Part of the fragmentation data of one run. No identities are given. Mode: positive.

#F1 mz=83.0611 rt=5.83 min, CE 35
Mz=83.0612; abundance=999 | Mz=54.8868; abundance=93 |
Mz=73.1523; abundance=91

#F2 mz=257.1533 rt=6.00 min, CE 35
Mz=212.0955; abundance=999 | Mz=90.0924; abundance=33 |
Mz=194.1182; abundance=26 | Mz=123.0119; abundance=23 |
Mz=84.0816; abundance=22 | Mz=168.0703; abundance=21 |
Mz=123.1180; abundance=20

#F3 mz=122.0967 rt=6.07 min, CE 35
Mz=122.0969; abundance=999 | Mz=79.0551; abundance=14

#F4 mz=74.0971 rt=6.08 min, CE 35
Mz=74.0972; abundance=999 | Mz=74.0608; abundance=9

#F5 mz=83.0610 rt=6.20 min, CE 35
Mz=83.0611; abundance=999 | Mz=78.0636; abundance=103 |
Mz=61.4244; abundance=101

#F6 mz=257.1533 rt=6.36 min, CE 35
Mz=212.0956; abundance=999 | Mz=91.1308; abundance=35 |
Mz=163.3404; abundance=25 | Mz=182.8661; abundance=20 |
Mz=63.6615; abundance=20

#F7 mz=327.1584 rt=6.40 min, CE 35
Mz=212.0956; abundance=999 | Mz=98.9848; abundance=94 |
Mz=90.0920; abundance=25

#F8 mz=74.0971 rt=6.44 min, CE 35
Mz=74.0972; abundance=999 | Mz=74.0610; abundance=19

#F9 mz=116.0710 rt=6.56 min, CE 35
Mz=70.0660; abundance=999 | Mz=116.0711; abundance=203

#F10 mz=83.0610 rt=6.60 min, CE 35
Mz=83.0611; abundance=999 | Mz=63.2001; abundance=92 |
Mz=57.4249; abundance=83 | Mz=54.7756; abundance=75

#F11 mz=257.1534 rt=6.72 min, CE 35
Mz=212.0955; abundance=999 | Mz=90.0920; abundance=33 |
Mz=123.0114; abundance=24

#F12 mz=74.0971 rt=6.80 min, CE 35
Mz=74.0972; abundance=999 | Mz=70.8885; abundance=9

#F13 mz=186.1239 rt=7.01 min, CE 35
Mz=186.1242; abundance=999 | Mz=140.1187; abundance=54 |
Mz=107.0863; abundance=10

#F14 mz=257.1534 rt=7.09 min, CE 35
Mz=212.0956; abundance=999 | Mz=90.0924; abundance=29

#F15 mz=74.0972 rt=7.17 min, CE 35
Mz=74.0973; abundance=999 | Mz=74.0609; abundance=7

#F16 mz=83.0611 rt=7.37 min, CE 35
Mz=83.0611; abundance=999 | Mz=82.0254; abundance=124

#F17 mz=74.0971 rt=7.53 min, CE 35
Mz=74.0972; abundance=999 | Mz=74.0611; abundance=11

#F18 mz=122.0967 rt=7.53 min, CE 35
Mz=122.0969; abundance=999 | Mz=79.0549; abundance=9

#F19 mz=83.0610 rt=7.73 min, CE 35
Mz=83.0612; abundance=999 | Mz=79.0583; abundance=121 |
Mz=69.6348; abundance=112 | Mz=79.1264; abundance=101 |
Mz=50.2260; abundance=92

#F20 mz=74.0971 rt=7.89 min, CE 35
Mz=74.0972; abundance=999 | Mz=74.0608; abundance=9

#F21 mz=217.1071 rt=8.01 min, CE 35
Mz=155.0706; abundance=999 | Mz=111.0448; abundance=832 |
Mz=173.0817; abundance=600 | Mz=158.0824; abundance=311 |
Mz=101.0608; abundance=196 | Mz=83.0501; abundance=168 |
Mz=97.0656; abundance=144 | Mz=129.0555; abundance=141 |
Mz=217.1085; abundance=139 | Mz=70.0661; abundance=135

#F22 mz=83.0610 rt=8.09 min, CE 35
Mz=83.0611; abundance=999 | Mz=69.0058; abundance=85 |
Mz=54.9729; abundance=80 | Mz=59.9258; abundance=73

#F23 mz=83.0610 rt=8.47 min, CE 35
Mz=83.0611; abundance=999 | Mz=73.0534; abundance=127 |
Mz=73.7242; abundance=122 | Mz=58.8394; abundance=104

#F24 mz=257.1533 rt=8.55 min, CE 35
Mz=212.0955; abundance=999 | Mz=90.0922; abundance=36 |
Mz=191.6425; abundance=27 | Mz=66.0395; abundance=22 |
Mz=89.2150; abundance=22 | Mz=56.7255; abundance=21 |
Mz=59.5037; abundance=21

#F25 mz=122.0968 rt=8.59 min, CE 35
Mz=122.0969; abundance=999 | Mz=79.0554; abundance=9 |
Mz=107.0740; abundance=5

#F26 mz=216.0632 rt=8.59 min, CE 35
Mz=62.0610; abundance=999 | Mz=98.9852; abundance=669 |
Mz=139.0760; abundance=583 | Mz=206.0836; abundance=420 |
Mz=178.8240; abundance=393 | Mz=111.0817; abundance=366 |
Mz=97.0658; abundance=360 | Mz=110.9813; abundance=347

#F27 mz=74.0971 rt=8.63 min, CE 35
Mz=74.0972; abundance=999

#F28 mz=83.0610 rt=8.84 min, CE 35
Mz=83.0612; abundance=999 | Mz=79.8540; abundance=113 |
Mz=59.5011; abundance=103 | Mz=64.3712; abundance=93 |
Mz=56.5367; abundance=92

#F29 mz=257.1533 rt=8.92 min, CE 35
Mz=212.0956; abundance=999 | Mz=90.0921; abundance=29

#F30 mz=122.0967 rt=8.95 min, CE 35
Mz=122.0969; abundance=999 | Mz=79.0548; abundance=10 |
Mz=107.0738; abundance=6

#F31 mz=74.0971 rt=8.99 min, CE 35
Mz=74.0972; abundance=999

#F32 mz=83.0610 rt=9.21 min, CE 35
Mz=83.0610; abundance=999 | Mz=52.1668; abundance=114 |
Mz=59.8876; abundance=108

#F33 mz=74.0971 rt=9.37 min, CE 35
Mz=74.0972; abundance=999 | Mz=74.0607; abundance=8

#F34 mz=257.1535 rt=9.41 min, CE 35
Mz=212.0954; abundance=999 | Mz=90.0921; abundance=38

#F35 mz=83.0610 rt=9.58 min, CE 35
Mz=83.0610; abundance=999 | Mz=59.0082; abundance=149 |
Mz=77.7000; abundance=143 | Mz=79.3718; abundance=135 |
Mz=51.5219; abundance=124

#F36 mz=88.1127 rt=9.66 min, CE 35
Mz=70.0660; abundance=999 | Mz=88.1127; abundance=803 |
Mz=51.7765; abundance=85 | Mz=74.2336; abundance=83 |
Mz=51.8608; abundance=78

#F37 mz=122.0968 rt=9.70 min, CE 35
Mz=122.0969; abundance=999 | Mz=79.0549; abundance=9

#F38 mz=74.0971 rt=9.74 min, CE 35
Mz=74.0972; abundance=999 | Mz=74.0608; abundance=6

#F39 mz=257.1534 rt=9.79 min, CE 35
Mz=212.0954; abundance=999 | Mz=90.0924; abundance=40 |
Mz=123.0118; abundance=21

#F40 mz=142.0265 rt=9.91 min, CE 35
Mz=75.9318; abundance=999 | Mz=102.5740; abundance=893 |
Mz=61.0857; abundance=845 | Mz=59.6511; abundance=816 |
Mz=57.1068; abundance=755 | Mz=56.6147; abundance=732

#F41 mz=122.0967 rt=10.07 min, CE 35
Mz=122.0969; abundance=999 | Mz=79.0550; abundance=10

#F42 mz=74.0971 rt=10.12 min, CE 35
Mz=74.0972; abundance=999 | Mz=74.0607; abundance=10

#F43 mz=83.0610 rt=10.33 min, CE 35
Mz=83.0610; abundance=999 | Mz=69.1276; abundance=95 |
Mz=65.1049; abundance=95 | Mz=57.0994; abundance=91 |
Mz=54.1727; abundance=90

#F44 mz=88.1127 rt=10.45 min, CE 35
Mz=70.0659; abundance=999 | Mz=88.1128; abundance=648 |
Mz=76.9944; abundance=99

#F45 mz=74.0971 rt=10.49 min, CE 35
Mz=74.0972; abundance=999 | Mz=74.0609; abundance=6

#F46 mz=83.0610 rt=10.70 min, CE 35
Mz=83.0610; abundance=999 | Mz=61.9085; abundance=121 |
Mz=80.9754; abundance=117 | Mz=74.3261; abundance=108 |
Mz=60.8079; abundance=101

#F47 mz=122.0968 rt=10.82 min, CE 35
Mz=122.0968; abundance=999 | Mz=79.0554; abundance=9 |
Mz=81.0709; abundance=5

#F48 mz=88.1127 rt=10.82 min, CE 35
Mz=70.0659; abundance=999 | Mz=88.1126; abundance=463 |
Mz=67.3522; abundance=86 | Mz=51.2845; abundance=78 |
Mz=73.7309; abundance=76

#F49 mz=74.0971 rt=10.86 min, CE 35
Mz=74.0972; abundance=999

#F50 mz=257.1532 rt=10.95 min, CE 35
Mz=212.0956; abundance=999 | Mz=107.0459; abundance=36 |
Mz=82.3526; abundance=33 | Mz=73.8865; abundance=33 |
Mz=77.7376; abundance=32 | Mz=94.8302; abundance=31 |
Mz=75.7980; abundance=30 | Mz=66.3242; abundance=29

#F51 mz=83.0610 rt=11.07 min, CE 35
Mz=83.0612; abundance=999 | Mz=71.5343; abundance=105 |
Mz=63.4014; abundance=104 | Mz=53.0973; abundance=92 |
Mz=52.9365; abundance=82

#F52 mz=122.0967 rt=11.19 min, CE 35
Mz=122.0968; abundance=999 | Mz=79.0550; abundance=12

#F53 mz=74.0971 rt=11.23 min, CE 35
Mz=74.0972; abundance=999 | Mz=74.0609; abundance=8

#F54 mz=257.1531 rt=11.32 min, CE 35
Mz=212.0955; abundance=999 | Mz=91.1294; abundance=55 |
Mz=140.1739; abundance=35 | Mz=218.1279; abundance=33 |
Mz=117.0684; abundance=32

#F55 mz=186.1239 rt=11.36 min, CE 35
Mz=186.1241; abundance=999 | Mz=140.1182; abundance=45 |
Mz=122.8443; abundance=24 | Mz=56.0244; abundance=19 |
Mz=60.0413; abundance=19

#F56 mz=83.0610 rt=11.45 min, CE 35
Mz=83.0611; abundance=999 | Mz=56.0508; abundance=125 |
Mz=69.7919; abundance=110 | Mz=68.3851; abundance=108 |
Mz=80.3907; abundance=105 | Mz=53.6192; abundance=97 |
Mz=59.7563; abundance=97

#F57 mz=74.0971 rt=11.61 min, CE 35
Mz=74.0972; abundance=999 | Mz=74.0610; abundance=11

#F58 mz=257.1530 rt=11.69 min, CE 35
Mz=212.0956; abundance=999 | Mz=161.8511; abundance=36 |
Mz=237.3731; abundance=29 | Mz=53.8769; abundance=28 |
Mz=66.5595; abundance=28 | Mz=63.9852; abundance=26 |
Mz=61.0961; abundance=26 | Mz=53.2001; abundance=26 |
Mz=50.8758; abundance=25 | Mz=56.7268; abundance=24

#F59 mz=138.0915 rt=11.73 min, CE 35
Mz=138.0917; abundance=999 | Mz=121.0892; abundance=79 |
Mz=91.1312; abundance=20 | Mz=129.5425; abundance=20 |
Mz=54.9648; abundance=14

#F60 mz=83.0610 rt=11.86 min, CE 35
Mz=83.0610; abundance=999 | Mz=62.1976; abundance=164 |
Mz=71.7471; abundance=155 | Mz=79.3833; abundance=136 |
Mz=53.9599; abundance=130

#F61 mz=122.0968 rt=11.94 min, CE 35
Mz=122.0968; abundance=999 | Mz=79.0553; abundance=10 |
Mz=81.0711; abundance=5

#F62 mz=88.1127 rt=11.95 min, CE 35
Mz=70.0660; abundance=999 | Mz=88.1128; abundance=579 |
Mz=66.9119; abundance=96

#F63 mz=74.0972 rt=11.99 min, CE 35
Mz=74.0972; abundance=999

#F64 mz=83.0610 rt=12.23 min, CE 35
Mz=83.0610; abundance=999 | Mz=64.8413; abundance=96 |
Mz=76.5425; abundance=88 | Mz=58.4652; abundance=83 |
Mz=53.1797; abundance=81 | Mz=62.8016; abundance=74

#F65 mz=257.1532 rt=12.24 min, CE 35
Mz=212.0954; abundance=999 | Mz=90.0924; abundance=37

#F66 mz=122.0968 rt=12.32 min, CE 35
Mz=122.0968; abundance=999 | Mz=79.0549; abundance=9 |
Mz=107.0738; abundance=6

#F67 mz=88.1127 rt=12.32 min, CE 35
Mz=70.0659; abundance=999 | Mz=88.1128; abundance=783 |
Mz=71.1206; abundance=88

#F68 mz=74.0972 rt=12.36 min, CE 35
Mz=74.0972; abundance=999 | Mz=74.0612; abundance=7

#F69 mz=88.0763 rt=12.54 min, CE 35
Mz=88.0764; abundance=999 | Mz=70.0660; abundance=329 |
Mz=74.9832; abundance=17

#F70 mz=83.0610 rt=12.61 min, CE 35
Mz=83.0611; abundance=999 | Mz=77.9526; abundance=109 |
Mz=53.1203; abundance=104 | Mz=71.0210; abundance=99

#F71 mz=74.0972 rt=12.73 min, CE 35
Mz=74.0972; abundance=999 | Mz=74.0608; abundance=6

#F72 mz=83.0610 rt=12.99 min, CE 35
Mz=83.0611; abundance=999 | Mz=69.0324; abundance=128 |
Mz=69.3129; abundance=126 | Mz=69.9823; abundance=125 |
Mz=54.1701; abundance=124 | Mz=77.8161; abundance=115 |
Mz=50.3624; abundance=106

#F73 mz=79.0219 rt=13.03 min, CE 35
Mz=79.0220; abundance=999 | Mz=63.9986; abundance=874 |
Mz=61.0116; abundance=252 | Mz=62.0193; abundance=69 |
Mz=62.9908; abundance=27 | Mz=60.7464; abundance=18

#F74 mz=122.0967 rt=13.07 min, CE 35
Mz=122.0969; abundance=999 | Mz=79.0554; abundance=8 |
Mz=107.0740; abundance=7

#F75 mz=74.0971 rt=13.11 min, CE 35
Mz=74.0972; abundance=999 | Mz=74.0608; abundance=10

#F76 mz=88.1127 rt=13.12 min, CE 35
Mz=70.0660; abundance=999 | Mz=88.1127; abundance=449 |
Mz=78.5943; abundance=75 | Mz=56.5847; abundance=72 |
Mz=76.7628; abundance=66 | Mz=50.6724; abundance=55

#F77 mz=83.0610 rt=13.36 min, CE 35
Mz=83.0611; abundance=999 | Mz=75.8732; abundance=105 |
Mz=57.0691; abundance=91

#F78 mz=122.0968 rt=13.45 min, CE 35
Mz=122.0968; abundance=999 | Mz=79.0551; abundance=11

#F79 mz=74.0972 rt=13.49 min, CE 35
Mz=74.0972; abundance=999 | Mz=74.0612; abundance=8

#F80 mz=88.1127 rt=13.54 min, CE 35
Mz=70.0659; abundance=999 | Mz=88.1127; abundance=444 |
Mz=81.0063; abundance=77

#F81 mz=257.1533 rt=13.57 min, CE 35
Mz=212.0956; abundance=999 | Mz=90.0923; abundance=34 |
Mz=123.0116; abundance=21

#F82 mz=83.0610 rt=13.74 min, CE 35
Mz=83.0611; abundance=999 | Mz=62.1189; abundance=68 |
Mz=53.7114; abundance=60

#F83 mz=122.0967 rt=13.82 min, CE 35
Mz=122.0969; abundance=999 | Mz=79.0549; abundance=11 |
Mz=81.0706; abundance=6

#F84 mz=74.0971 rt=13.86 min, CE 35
Mz=74.0972; abundance=999 | Mz=74.0609; abundance=8

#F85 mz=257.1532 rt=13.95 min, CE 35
Mz=212.0954; abundance=999 | Mz=90.0919; abundance=21

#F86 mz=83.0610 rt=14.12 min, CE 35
Mz=83.0612; abundance=999 | Mz=76.0223; abundance=101 |
Mz=63.3711; abundance=77

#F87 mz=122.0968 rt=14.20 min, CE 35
Mz=122.0969; abundance=999 | Mz=79.0549; abundance=10

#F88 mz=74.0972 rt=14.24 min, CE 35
Mz=74.0972; abundance=999 | Mz=74.0608; abundance=8

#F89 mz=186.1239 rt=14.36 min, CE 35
Mz=186.1242; abundance=999 | Mz=140.1187; abundance=57 |
Mz=107.0861; abundance=42 | Mz=110.0605; abundance=30 |
Mz=175.7942; abundance=27 | Mz=52.0622; abundance=21

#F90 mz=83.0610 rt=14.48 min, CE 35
Mz=83.0611; abundance=999 | Mz=52.6433; abundance=80

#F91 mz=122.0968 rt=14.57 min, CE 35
Mz=122.0968; abundance=999 | Mz=79.0549; abundance=10

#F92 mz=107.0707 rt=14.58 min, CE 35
Mz=77.8135; abundance=999 | Mz=67.3846; abundance=986 |
Mz=80.2771; abundance=907 | Mz=66.8722; abundance=846 |
Mz=51.8444; abundance=741

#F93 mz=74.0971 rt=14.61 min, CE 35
Mz=74.0972; abundance=999 | Mz=74.0608; abundance=13

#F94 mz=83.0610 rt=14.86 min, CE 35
Mz=83.0611; abundance=999 | Mz=58.7118; abundance=130 |
Mz=59.3015; abundance=107

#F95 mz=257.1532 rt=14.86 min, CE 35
Mz=212.0955; abundance=999 | Mz=90.0926; abundance=23

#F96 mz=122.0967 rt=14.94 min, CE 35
Mz=122.0969; abundance=999 | Mz=79.0549; abundance=7

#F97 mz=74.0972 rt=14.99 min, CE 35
Mz=74.0972; abundance=999 | Mz=74.0608; abundance=9

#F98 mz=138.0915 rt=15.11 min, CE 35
Mz=138.0917; abundance=999 | Mz=121.0890; abundance=59 |
Mz=52.9468; abundance=17

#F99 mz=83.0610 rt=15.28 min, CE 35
Mz=83.0611; abundance=999 | Mz=50.7024; abundance=77 |
Mz=59.4503; abundance=66 | Mz=50.2958; abundance=64

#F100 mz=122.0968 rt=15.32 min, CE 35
Mz=122.0969; abundance=999 | Mz=79.0549; abundance=14 |
Mz=107.0736; abundance=6

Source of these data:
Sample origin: Mus musculus
Acquired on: Thermo Q Exactive Orbitrap
Sample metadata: treatment: IL-2 and IL-15 stimulation; material: primary NK cells from spleen
Data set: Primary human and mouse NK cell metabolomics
